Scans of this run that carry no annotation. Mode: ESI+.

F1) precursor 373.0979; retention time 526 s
287.006(1.00) / 357.067(0.96) / 268.996(0.81) / 285.010(0.28) / 266.998(0.19) / 286.009(0.15) / 267.999(0.14) / 283.048(0.12) / 301.060(0.06) / 149.046(0.06) / 341.033(0.05) / 270.974(0.05) / 281.049(0.03) / 138.926(0.02)

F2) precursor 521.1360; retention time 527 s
505.056(1.00) / 283.011(0.24) / 280.996(0.19) / 282.078(0.09) / 299.038(0.06) / 301.052(0.05) / 503.720(0.03) / 299.979(0.02) / 506.157(0.01)

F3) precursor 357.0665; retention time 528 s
268.980(1.00) / 268.001(0.55) / 286.950(0.33) / 266.950(0.28) / 286.081(0.15) / 284.986(0.12) / 341.130(0.11) / 270.998(0.09) / 269.972(0.04) / 133.142(0.03) / 340.164(0.03) / 289.727(0.02) / 288.075(0.02) / 146.084(0.02)

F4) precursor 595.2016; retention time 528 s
579.048(1.00) / 577.347(0.90) / 537.494(0.79) / 371.964(0.52) / 510.005(0.49) / 531.979(0.41) / 373.123(0.36) / 366.129(0.31) / 557.229(0.30) / 549.373(0.28) / 367.241(0.27) / 530.950(0.27) / 562.378(0.26) / 338.928(0.25)

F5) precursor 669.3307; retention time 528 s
613.269(1.00) / 669.331(0.69) / 369.182(0.67) / 557.207(0.39) / 313.120(0.16) / 181.026(0.06) / 283.109(0.06) / 245.094(0.04) / 339.172(0.02) / 383.198(0.02) / 501.144(0.02) / 353.188(0.02) / 189.031(0.01)

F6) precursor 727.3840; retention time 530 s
669.511(1.00) / 668.888(0.28) / 709.600(0.22) / 642.036(0.14) / 667.475(0.14) / 708.745(0.13) / 710.630(0.10) / 671.332(0.09) / 427.409(0.08) / 691.599(0.07) / 551.414(0.06) / 615.379(0.06) / 561.477(0.06) / 718.771(0.06)

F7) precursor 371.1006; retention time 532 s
355.070(1.00) / 285.009(0.98) / 266.999(0.85) / 281.051(0.12) / 149.045(0.05) / 299.062(0.04) / 268.978(0.04) / 339.040(0.04) / 146.094(0.01) / 222.930(0.01) / 359.810(0.01)

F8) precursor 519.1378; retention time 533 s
281.051(1.00) / 149.045(0.49) / 299.062(0.41) / 326.968(0.25) / 344.978(0.24) / 147.065(0.21) / 415.038(0.21) / 221.083(0.12) / 341.018(0.10) / 223.062(0.08) / 357.153(0.07) / 102.087(0.07) / 273.798(0.07) / 167.005(0.07)

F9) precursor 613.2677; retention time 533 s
313.120(1.00) / 557.207(0.83) / 613.269(0.36) / 369.183(0.28) / 283.109(0.13) / 501.144(0.09) / 245.094(0.08) / 181.026(0.07) / 227.047(0.05) / 189.031(0.05) / 297.125(0.03) / 327.136(0.03) / 257.057(0.03) / 239.047(0.02)

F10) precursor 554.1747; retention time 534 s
371.071(1.00) / 537.293(0.22) / 536.424(0.14) / 496.140(0.13) / 494.192(0.13) / 341.311(0.13) / 519.205(0.08) / 433.164(0.07) / 327.406(0.06) / 326.383(0.06) / 439.353(0.04) / 534.172(0.03) / 517.430(0.03) / 535.483(0.03)

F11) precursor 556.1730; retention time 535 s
313.120(1.00) / 283.109(0.10) / 501.141(0.07) / 103.038(0.05) / 327.134(0.04) / 344.695(0.04) / 148.154(0.04) / 357.439(0.03) / 446.676(0.03) / 175.965(0.03) / 123.982(0.03) / 523.808(0.03) / 313.164(0.03)

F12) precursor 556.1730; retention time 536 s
313.096(1.00) / 501.165(0.40) / 539.468(0.22) / 547.934(0.21) / 373.062(0.08) / 283.175(0.06) / 538.604(0.06) / 495.941(0.06) / 537.672(0.05) / 327.202(0.04) / 421.924(0.03) / 385.240(0.03) / 329.118(0.03) / 525.176(0.02)

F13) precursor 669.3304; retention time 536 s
369.182(1.00) / 613.268(0.91) / 557.206(0.59) / 669.331(0.40) / 313.120(0.33) / 181.026(0.19) / 283.109(0.12) / 245.094(0.07) / 501.143(0.04) / 383.198(0.04) / 189.031(0.03) / 339.171(0.03) / 227.047(0.03) / 353.187(0.03)

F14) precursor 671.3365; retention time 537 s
615.276(1.00) / 370.186(0.74) / 671.339(0.59) / 614.272(0.51) / 371.188(0.47) / 369.183(0.46) / 559.212(0.43) / 558.210(0.37) / 181.026(0.22) / 313.120(0.20) / 314.123(0.18) / 315.125(0.10) / 283.110(0.08) / 284.113(0.08)

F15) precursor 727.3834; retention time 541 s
669.136(1.00) / 709.604(0.27) / 667.175(0.20) / 641.933(0.18) / 691.293(0.15) / 642.948(0.12) / 654.297(0.09) / 573.238(0.09) / 683.418(0.08) / 692.034(0.07) / 697.868(0.06) / 689.582(0.06) / 644.606(0.06) / 684.878(0.05)

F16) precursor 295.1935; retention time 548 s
277.264(1.00) / 263.240(0.85) / 235.194(0.26) / 278.297(0.23) / 221.249(0.17) / 199.231(0.15) / 259.299(0.14) / 253.199(0.13) / 239.234(0.12) / 249.174(0.11) / 245.299(0.09) / 171.083(0.08) / 207.118(0.08) / 195.190(0.08)

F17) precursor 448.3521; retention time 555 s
206.110(1.00) / 205.105(0.53) / 163.116(0.41) / 207.115(0.37) / 388.335(0.25) / 149.023(0.25) / 224.141(0.25) / 223.138(0.23) / 164.121(0.22) / 162.111(0.12) / 317.115(0.07) / 140.060(0.06) / 284.705(0.06) / 283.865(0.06)

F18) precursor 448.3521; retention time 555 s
223.093(1.00) / 224.115(1.00) / 416.379(0.81) / 141.131(0.63) / 415.385(0.60) / 289.112(0.56) / 290.244(0.52) / 430.324(0.46) / 388.364(0.40) / 206.189(0.36) / 429.255(0.31) / 85.074(0.21) / 308.259(0.20) / 439.672(0.18)

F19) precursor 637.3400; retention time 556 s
353.188(1.00) / 581.282(0.99) / 637.341(0.98) / 525.220(0.25) / 165.031(0.14) / 297.125(0.12) / 241.062(0.07) / 239.083(0.03) / 525.152(0.02) / 229.099(0.02) / 469.156(0.02) / 393.086(0.02) / 337.024(0.01)

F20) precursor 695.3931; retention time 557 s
637.341(1.00) / 695.394(0.40) / 581.279(0.17) / 353.187(0.05)

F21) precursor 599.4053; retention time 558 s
220.177(1.00) / 219.174(0.93) / 221.181(0.35) / 133.086(0.05) / 177.112(0.02) / 363.390(0.01) / 418.031(0.01) / 145.035(0.01) / 343.222(0.01) / 93.061(0.01)

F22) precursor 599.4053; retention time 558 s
220.135(1.00) / 219.150(0.88) / 582.360(0.40) / 221.143(0.40) / 581.421(0.27) / 526.318(0.07) / 525.253(0.04) / 599.397(0.03) / 203.167(0.02) / 204.246(0.01) / 580.075(0.01) / 539.083(0.01)

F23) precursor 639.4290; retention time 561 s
583.292(1.00) / 354.191(0.62) / 355.193(0.53) / 353.188(0.38) / 582.289(0.21) / 583.218(0.20) / 527.177(0.18) / 165.031(0.18) / 527.240(0.12) / 363.172(0.09) / 526.228(0.08) / 298.129(0.08) / 297.125(0.06) / 242.066(0.05)

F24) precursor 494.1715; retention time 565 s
445.070(1.00) / 476.992(0.67) / 475.174(0.04) / 267.239(0.04) / 464.174(0.04) / 436.061(0.04) / 477.825(0.04) / 409.030(0.03) / 342.359(0.03) / 437.172(0.03) / 445.815(0.03) / 478.724(0.03) / 459.416(0.03) / 433.462(0.03)

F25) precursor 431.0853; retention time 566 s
343.015(1.00) / 361.026(0.48) / 342.018(0.31) / 149.045(0.25) / 341.017(0.22) / 147.065(0.14) / 360.029(0.14) / 359.028(0.09) / 431.087(0.08) / 151.041(0.08) / 326.984(0.06) / 149.062(0.04) / 150.044(0.04) / 225.043(0.03)

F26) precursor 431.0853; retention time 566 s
342.993(1.00) / 342.064(0.20) / 341.024(0.17) / 360.968(0.14) / 343.717(0.03) / 360.002(0.02) / 358.980(0.02) / 415.019(0.01) / 375.312(0.01)

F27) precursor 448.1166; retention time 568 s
344.015(1.00) / 362.027(0.51) / 343.015(0.40) / 342.018(0.22) / 149.045(0.22) / 361.025(0.19) / 147.065(0.12) / 151.041(0.10) / 360.029(0.09) / 150.044(0.09) / 327.984(0.08) / 326.981(0.06) / 148.064(0.05) / 149.062(0.05)

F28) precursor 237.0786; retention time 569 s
219.232(1.00) / 104.120(0.76) / 218.259(0.26) / 219.978(0.11) / 174.089(0.11) / 179.178(0.09) / 149.143(0.09) / 195.173(0.07) / 224.075(0.07) / 135.026(0.07) / 196.123(0.06) / 209.266(0.06) / 180.083(0.06) / 111.135(0.05)

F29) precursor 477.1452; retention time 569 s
283.263(1.00) / 266.155(0.20) / 357.147(0.17) / 234.129(0.17) / 239.132(0.14) / 221.121(0.12) / 205.148(0.12) / 161.101(0.09) / 301.214(0.08) / 206.152(0.08) / 146.111(0.07) / 196.004(0.07) / 179.111(0.07) / 348.753(0.07)

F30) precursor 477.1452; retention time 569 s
283.269(1.00) / 444.397(0.30) / 459.263(0.21) / 460.383(0.16) / 445.403(0.13) / 417.250(0.09) / 221.232(0.07) / 441.203(0.06) / 418.216(0.05) / 458.417(0.05) / 301.266(0.04) / 419.166(0.03) / 239.186(0.03) / 266.168(0.03)

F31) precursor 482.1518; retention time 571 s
223.064(1.00) / 281.051(0.47) / 225.055(0.20) / 299.063(0.15) / 382.332(0.14) / 133.086(0.06) / 297.085(0.06) / 320.224(0.06) / 207.032(0.06) / 254.246(0.05) / 171.113(0.05) / 342.309(0.04) / 472.451(0.04) / 155.117(0.04)

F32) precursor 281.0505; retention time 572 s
263.301(1.00) / 245.231(0.44) / 147.139(0.23) / 182.192(0.19) / 267.203(0.16) / 191.163(0.15) / 264.848(0.14) / 189.084(0.14) / 244.263(0.09) / 237.260(0.07) / 162.075(0.07) / 113.106(0.07) / 225.249(0.06) / 153.872(0.06)

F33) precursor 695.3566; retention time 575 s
414.119(1.00) / 413.216(0.22) / 635.415(0.19) / 637.333(0.18) / 621.397(0.15) / 677.378(0.11) / 613.223(0.10) / 184.130(0.10) / 639.227(0.09) / 678.282(0.08) / 650.170(0.08) / 467.104(0.07) / 659.351(0.07) / 488.215(0.07)

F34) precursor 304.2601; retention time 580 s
286.301(1.00) / 287.271(0.42) / 246.155(0.16) / 262.300(0.12) / 243.252(0.11) / 219.264(0.08) / 245.193(0.06) / 94.107(0.06) / 259.241(0.04) / 260.092(0.04) / 268.140(0.04) / 168.172(0.04) / 266.158(0.04) / 232.086(0.03)

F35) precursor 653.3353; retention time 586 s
369.182(1.00) / 447.169(0.30) / 181.026(0.23) / 597.217(0.12) / 653.344(0.10) / 541.158(0.07) / 621.310(0.06) / 267.151(0.03) / 147.117(0.03) / 329.097(0.02) / 391.107(0.02) / 409.063(0.02) / 353.187(0.02) / 311.141(0.01)

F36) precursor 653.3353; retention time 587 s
369.127(1.00) / 597.166(0.31) / 447.101(0.28) / 621.258(0.03) / 369.733(0.03) / 541.116(0.02) / 391.032(0.01)

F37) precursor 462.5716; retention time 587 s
145.072(1.00) / 143.082(0.43) / 162.098(0.11) / 144.066(0.06) / 117.077(0.02) / 146.077(0.02) / 130.050(0.01) / 102.077(0.01)

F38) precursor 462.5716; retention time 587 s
445.534(1.00) / 145.077(0.88) / 143.087(0.34) / 146.021(0.04) / 162.074(0.02) / 144.065(0.02) / 117.132(0.01)

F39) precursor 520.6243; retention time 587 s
309.278(1.00) / 145.072(0.26) / 143.081(0.14) / 462.498(0.06) / 105.969(0.03) / 110.104(0.02) / 270.254(0.02) / 212.939(0.02) / 307.217(0.02) / 317.819(0.02) / 150.029(0.02) / 359.060(0.02) / 247.719(0.02) / 196.134(0.02)

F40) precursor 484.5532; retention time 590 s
467.281(1.00) / 425.130(0.44) / 466.302(0.39) / 424.227(0.38) / 418.653(0.35)

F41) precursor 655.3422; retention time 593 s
655.343(1.00) / 543.190(0.82) / 599.253(0.73) / 369.182(0.68) / 370.185(0.57) / 371.188(0.51) / 181.026(0.31) / 449.175(0.31) / 448.172(0.27) / 313.119(0.20) / 598.275(0.14) / 447.169(0.11) / 487.127(0.11) / 117.010(0.09)

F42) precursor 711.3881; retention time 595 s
653.259(1.00) / 369.128(0.15) / 652.576(0.10) / 447.130(0.03) / 597.197(0.02)

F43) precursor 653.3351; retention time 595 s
369.182(1.00) / 447.169(0.29) / 181.026(0.24) / 653.337(0.12) / 597.274(0.06) / 621.310(0.06) / 267.150(0.03) / 147.117(0.02) / 353.188(0.02) / 391.106(0.02) / 367.204(0.01) / 311.142(0.01) / 541.209(0.01) / 189.164(0.01)

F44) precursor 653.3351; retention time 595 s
369.177(1.00) / 447.171(0.26) / 597.234(0.21) / 621.291(0.03) / 391.066(0.01)

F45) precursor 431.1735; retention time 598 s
375.099(1.00) / 161.029(0.86) / 224.989(0.42) / 319.056(0.37) / 431.168(0.31) / 335.129(0.18) / 179.041(0.18) / 311.155(0.08) / 255.112(0.06) / 243.026(0.06) / 279.111(0.06) / 343.017(0.05) / 357.137(0.04) / 413.247(0.04)

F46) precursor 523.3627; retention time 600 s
237.102(1.00) / 194.096(0.23) / 463.310(0.11) / 295.195(0.04) / 163.015(0.03) / 90.002(0.03) / 464.309(0.03) / 430.439(0.03) / 178.220(0.03) / 401.078(0.03) / 243.994(0.03) / 241.966(0.03) / 288.157(0.02) / 205.083(0.02)

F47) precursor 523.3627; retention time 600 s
237.062(1.00) / 465.283(0.59) / 463.249(0.30) / 505.458(0.14) / 464.345(0.08) / 295.163(0.08) / 491.472(0.06) / 487.064(0.05) / 391.355(0.03) / 438.838(0.03) / 211.180(0.02) / 521.268(0.02) / 488.573(0.02) / 479.307(0.02)

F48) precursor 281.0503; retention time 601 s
263.235(1.00) / 281.054(0.66) / 207.035(0.38) / 245.307(0.31) / 264.301(0.18) / 235.249(0.12) / 206.079(0.12) / 205.177(0.08) / 225.143(0.08) / 149.172(0.07) / 151.116(0.07) / 223.076(0.05) / 107.081(0.04) / 239.006(0.04)

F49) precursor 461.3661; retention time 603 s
205.105(1.00) / 206.111(0.95) / 163.117(0.68) / 223.138(0.67) / 401.346(0.22) / 162.111(0.19) / 191.112(0.09) / 400.340(0.06) / 204.099(0.05) / 164.101(0.05) / 136.106(0.04) / 192.096(0.04) / 163.095(0.04) / 134.090(0.04)

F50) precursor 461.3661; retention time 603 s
223.147(1.00) / 429.293(0.74) / 428.343(0.28) / 205.143(0.22) / 401.356(0.20) / 206.134(0.18) / 443.344(0.17) / 442.376(0.12) / 400.390(0.08) / 163.195(0.04) / 204.151(0.02) / 429.952(0.02) / 162.180(0.01)

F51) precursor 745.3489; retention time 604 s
687.285(1.00) / 727.566(0.15) / 728.630(0.10) / 709.256(0.04) / 534.216(0.03) / 685.424(0.02) / 689.412(0.02) / 660.008(0.02) / 655.492(0.02) / 676.716(0.02) / 713.350(0.01) / 725.257(0.01) / 707.193(0.01) / 644.453(0.01)

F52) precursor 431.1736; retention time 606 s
375.132(1.00) / 161.011(0.80) / 319.115(0.43) / 224.993(0.42) / 335.156(0.23) / 179.051(0.19) / 311.295(0.08) / 243.029(0.06) / 279.150(0.06) / 413.235(0.05) / 357.235(0.04) / 343.101(0.04) / 255.058(0.04) / 402.406(0.04)

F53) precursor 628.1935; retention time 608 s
371.072(1.00) / 593.183(0.50) / 445.056(0.48) / 223.078(0.46) / 611.266(0.26) / 355.050(0.17) / 610.584(0.10) / 389.139(0.05) / 241.156(0.05) / 224.964(0.05) / 568.116(0.05) / 415.165(0.05) / 207.073(0.05) / 445.817(0.04)

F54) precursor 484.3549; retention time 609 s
467.329(1.00)

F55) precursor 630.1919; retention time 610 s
373.083(1.00) / 595.205(0.62) / 222.975(0.54) / 447.153(0.46) / 371.112(0.30) / 372.312(0.25) / 512.056(0.16) / 225.071(0.16) / 445.294(0.13) / 241.106(0.12) / 224.102(0.11) / 578.904(0.11) / 594.060(0.11) / 530.365(0.10)

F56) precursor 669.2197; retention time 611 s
613.210(1.00) / 609.188(0.22) / 430.267(0.21) / 587.380(0.16) / 651.451(0.11) / 625.348(0.11) / 636.373(0.11) / 553.063(0.09) / 337.126(0.08) / 516.406(0.08) / 611.239(0.08) / 660.116(0.07) / 613.863(0.07) / 584.201(0.06)

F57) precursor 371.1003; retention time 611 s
285.009(1.00) / 355.070(0.98) / 266.999(0.89) / 281.051(0.13) / 149.045(0.09) / 299.062(0.07) / 339.038(0.05) / 268.978(0.04) / 283.048(0.02) / 147.065(0.02) / 223.063(0.02) / 167.055(0.01) / 91.057(0.01)

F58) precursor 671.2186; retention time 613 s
449.052(1.00) / 523.438(0.42) / 615.236(0.36) / 375.003(0.34) / 447.048(0.34) / 662.593(0.33) / 613.660(0.29) / 611.526(0.27) / 594.144(0.26) / 628.521(0.23) / 369.204(0.18) / 643.805(0.18) / 579.157(0.17) / 520.378(0.17)

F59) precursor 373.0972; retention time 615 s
357.067(1.00) / 287.006(0.82) / 268.996(0.70) / 285.009(0.20) / 266.999(0.16) / 286.010(0.13) / 267.999(0.10) / 283.047(0.10) / 149.045(0.04) / 301.059(0.04) / 341.037(0.04) / 270.975(0.03) / 151.041(0.02) / 341.005(0.02)

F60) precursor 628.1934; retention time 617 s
371.068(1.00) / 223.034(0.55) / 593.115(0.54) / 445.136(0.41) / 355.123(0.12) / 611.063(0.11) / 207.044(0.08) / 609.791(0.06) / 389.187(0.04) / 241.137(0.04) / 225.077(0.03) / 611.716(0.03) / 429.269(0.02) / 315.070(0.02)

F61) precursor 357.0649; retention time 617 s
268.968(1.00) / 267.988(0.69) / 266.973(0.42) / 357.063(0.26) / 287.005(0.23) / 286.020(0.18) / 284.964(0.09) / 271.033(0.09) / 339.997(0.08) / 341.110(0.08) / 270.015(0.06) / 324.381(0.02)

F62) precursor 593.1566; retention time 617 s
355.030(1.00) / 371.036(0.13) / 577.047(0.12) / 585.073(0.06) / 281.029(0.02) / 575.501(0.01)

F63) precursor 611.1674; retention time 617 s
356.003(1.00) / 355.053(0.66) / 578.160(0.16) / 372.130(0.14) / 593.458(0.09) / 555.382(0.08) / 594.372(0.07) / 526.662(0.06) / 575.351(0.06) / 553.129(0.05) / 281.110(0.05) / 406.265(0.05) / 525.271(0.05) / 579.391(0.04)

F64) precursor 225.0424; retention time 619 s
209.029(1.00) / 211.008(0.15) / 207.033(0.06) / 208.033(0.04) / 155.825(0.01) / 116.873(0.01) / 205.757(0.01)

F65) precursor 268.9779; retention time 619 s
252.963(1.00) / 251.967(0.88) / 255.198(0.17)

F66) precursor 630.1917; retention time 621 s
447.134(1.00) / 373.111(0.48) / 595.065(0.43) / 372.111(0.35) / 613.181(0.29) / 445.416(0.27) / 223.057(0.22) / 371.204(0.16) / 357.006(0.14) / 224.117(0.12) / 612.206(0.12) / 570.040(0.07) / 595.747(0.06) / 593.658(0.06)

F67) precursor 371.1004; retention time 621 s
285.009(1.00) / 355.070(0.92) / 266.999(0.84) / 281.051(0.12) / 149.045(0.07) / 299.061(0.05) / 339.039(0.03) / 268.977(0.03) / 167.057(0.01)

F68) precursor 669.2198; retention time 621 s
613.356(1.00) / 446.090(0.38) / 609.382(0.34) / 576.765(0.28) / 611.562(0.25) / 396.939(0.14) / 446.887(0.12) / 584.220(0.11) / 299.035(0.10) / 337.141(0.08) / 654.061(0.07) / 557.224(0.05) / 595.038(0.04) / 653.224(0.03)

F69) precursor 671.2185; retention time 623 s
449.143(1.00) / 615.487(0.36) / 375.129(0.24) / 639.346(0.23) / 653.411(0.21) / 635.336(0.17) / 502.942(0.16) / 509.264(0.14) / 613.272(0.14) / 632.593(0.14) / 553.348(0.14) / 372.171(0.12) / 617.111(0.10) / 629.312(0.09)

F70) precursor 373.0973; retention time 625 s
357.068(1.00) / 287.007(0.81) / 268.996(0.70) / 285.009(0.21) / 266.998(0.18) / 267.999(0.14) / 106.086(0.11) / 286.008(0.10) / 108.095(0.09) / 283.047(0.07) / 341.034(0.04) / 210.871(0.04) / 146.951(0.04) / 232.043(0.04)

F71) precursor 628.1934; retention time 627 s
371.140(1.00) / 223.069(0.56) / 611.329(0.27) / 593.115(0.22) / 445.244(0.19) / 355.148(0.16) / 388.921(0.09) / 415.119(0.07) / 207.037(0.06) / 264.931(0.06) / 568.172(0.04) / 585.499(0.03) / 372.982(0.03) / 584.420(0.03)

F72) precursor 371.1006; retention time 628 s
285.009(1.00) / 355.070(0.96) / 266.999(0.87) / 281.051(0.12) / 299.062(0.06) / 149.045(0.05) / 339.038(0.05) / 268.978(0.05) / 91.057(0.01) / 204.196(0.01)

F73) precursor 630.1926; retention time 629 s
572.177(1.00) / 544.987(0.78) / 595.233(0.76) / 373.284(0.76) / 496.366(0.75) / 371.237(0.73) / 612.256(0.56) / 555.954(0.51) / 621.962(0.51) / 594.322(0.48) / 372.115(0.46) / 607.463(0.46) / 225.153(0.40) / 612.882(0.36)

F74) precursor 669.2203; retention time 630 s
613.323(1.00) / 611.178(0.32) / 650.931(0.25) / 651.674(0.21) / 633.270(0.18) / 652.551(0.15) / 369.220(0.12) / 557.134(0.12) / 584.976(0.11) / 637.838(0.10) / 625.154(0.10) / 609.052(0.09) / 587.186(0.09) / 583.958(0.08)

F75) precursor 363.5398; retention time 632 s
90.126(1.00) / 307.132(0.24) / 149.023(0.23) / 138.085(0.14) / 180.042(0.14)

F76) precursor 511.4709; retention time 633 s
455.189(1.00) / 245.048(0.28) / 125.096(0.16) / 171.102(0.15) / 97.101(0.13) / 95.085(0.05) / 489.027(0.05) / 433.086(0.05) / 165.092(0.05) / 319.881(0.05) / 246.194(0.05) / 130.101(0.04)

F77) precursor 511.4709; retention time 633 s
455.230(1.00) / 227.081(0.41) / 494.309(0.30) / 493.377(0.25) / 245.043(0.25) / 451.191(0.22) / 453.143(0.20) / 311.242(0.18) / 454.064(0.16) / 502.768(0.13) / 426.095(0.13) / 256.161(0.11) / 456.199(0.10) / 475.220(0.10)

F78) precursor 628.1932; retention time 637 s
611.417(1.00) / 415.295(0.49) / 610.357(0.47) / 543.109(0.44) / 371.140(0.41) / 568.211(0.30) / 592.452(0.21) / 570.221(0.17) / 372.400(0.16) / 602.590(0.14) / 401.243(0.13) / 223.103(0.10) / 383.277(0.09) / 439.363(0.09)

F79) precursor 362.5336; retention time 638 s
212.079(1.00) / 211.076(0.61) / 108.095(0.60) / 306.127(0.56) / 90.126(0.48) / 156.137(0.45) / 204.941(0.35) / 302.157(0.32) / 109.098(0.25) / 130.866(0.21) / 278.249(0.21)

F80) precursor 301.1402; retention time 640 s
283.254(1.00) / 241.013(0.69) / 273.300(0.46) / 243.006(0.37) / 245.099(0.28) / 255.261(0.23) / 203.115(0.19) / 189.017(0.18) / 145.160(0.17) / 284.244(0.16) / 244.186(0.16) / 219.125(0.11) / 200.178(0.11) / 259.285(0.10)

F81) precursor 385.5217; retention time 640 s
133.127(1.00) / 367.364(0.04) / 324.327(0.03) / 326.200(0.03) / 101.060(0.01) / 116.101(0.01) / 367.315(0.01) / 275.284(0.01)

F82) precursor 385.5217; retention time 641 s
133.072(1.00) / 367.279(0.35) / 326.107(0.25) / 324.327(0.08) / 329.191(0.07) / 325.037(0.07) / 326.910(0.06) / 368.248(0.05) / 311.235(0.03) / 349.390(0.03) / 240.847(0.03) / 339.124(0.02) / 300.958(0.02) / 250.171(0.02)

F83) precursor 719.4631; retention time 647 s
191.143(1.00) / 607.237(0.86) / 192.146(0.74) / 663.299(0.18) / 193.149(0.17) / 135.080(0.14) / 551.176(0.10) / 136.084(0.08) / 149.096(0.07) / 163.148(0.05) / 150.099(0.03) / 184.073(0.03) / 254.249(0.02) / 164.152(0.02)

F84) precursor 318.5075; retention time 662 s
95.113(1.00) / 111.146(1.00) / 127.149(0.57) / 143.188(0.29) / 222.279(0.12) / 176.222(0.09) / 140.166(0.09) / 106.116(0.06) / 299.947(0.06) / 105.136(0.05) / 250.126(0.05) / 133.170(0.04) / 122.072(0.03)

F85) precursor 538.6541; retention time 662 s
206.155(1.00) / 146.111(0.51) / 132.096(0.41) / 132.118(0.24) / 238.181(0.11) / 131.112(0.04) / 207.158(0.03) / 205.149(0.02) / 164.144(0.02) / 145.105(0.01)

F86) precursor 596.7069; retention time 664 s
538.597(1.00) / 578.548(0.07) / 537.552(0.06) / 579.419(0.05) / 580.196(0.05) / 278.839(0.03) / 277.827(0.02) / 536.096(0.02) / 506.367(0.02) / 560.301(0.02) / 577.760(0.01) / 587.824(0.01) / 561.278(0.01) / 314.232(0.01)

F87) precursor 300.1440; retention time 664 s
283.182(1.00) / 239.871(0.24) / 284.063(0.17) / 204.141(0.16) / 149.138(0.11) / 271.259(0.10) / 214.981(0.08) / 201.989(0.08) / 200.034(0.08) / 267.224(0.07) / 243.028(0.06) / 236.275(0.05) / 168.038(0.04) / 254.202(0.04)

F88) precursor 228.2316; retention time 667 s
211.144(1.00) / 193.181(1.00) / 88.110(0.43) / 102.118(0.42) / 210.267(0.33) / 168.115(0.21) / 155.043(0.14) / 116.158(0.14) / 151.171(0.12) / 164.202(0.12) / 74.100(0.10) / 211.868(0.09) / 226.137(0.08) / 130.040(0.07)

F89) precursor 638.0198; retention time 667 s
582.244(1.00) / 581.241(0.95) / 525.179(0.42) / 526.183(0.32) / 393.086(0.24) / 394.088(0.11) / 337.022(0.11) / 469.118(0.08) / 147.117(0.04) / 614.441(0.03) / 295.324(0.03) / 294.881(0.03) / 258.721(0.03) / 157.897(0.03)

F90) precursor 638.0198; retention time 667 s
581.254(1.00) / 582.247(0.86) / 629.341(0.05) / 526.278(0.04) / 525.286(0.03) / 619.595(0.02) / 620.493(0.02) / 552.735(0.02) / 601.936(0.01) / 579.502(0.01) / 577.738(0.01) / 578.618(0.01) / 553.570(0.01) / 600.793(0.01)

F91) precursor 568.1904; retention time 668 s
355.069(1.00) / 237.079(0.79) / 281.051(0.63) / 223.063(0.32) / 299.061(0.30) / 149.044(0.17) / 341.016(0.13) / 266.997(0.13) / 285.009(0.11) / 147.066(0.11) / 415.037(0.10) / 371.105(0.07) / 297.083(0.06) / 512.190(0.05)

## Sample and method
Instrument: LTQ Velos ETD
Method: lipidomics LC-MS/MS positive mode
Run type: pooled QC
Title: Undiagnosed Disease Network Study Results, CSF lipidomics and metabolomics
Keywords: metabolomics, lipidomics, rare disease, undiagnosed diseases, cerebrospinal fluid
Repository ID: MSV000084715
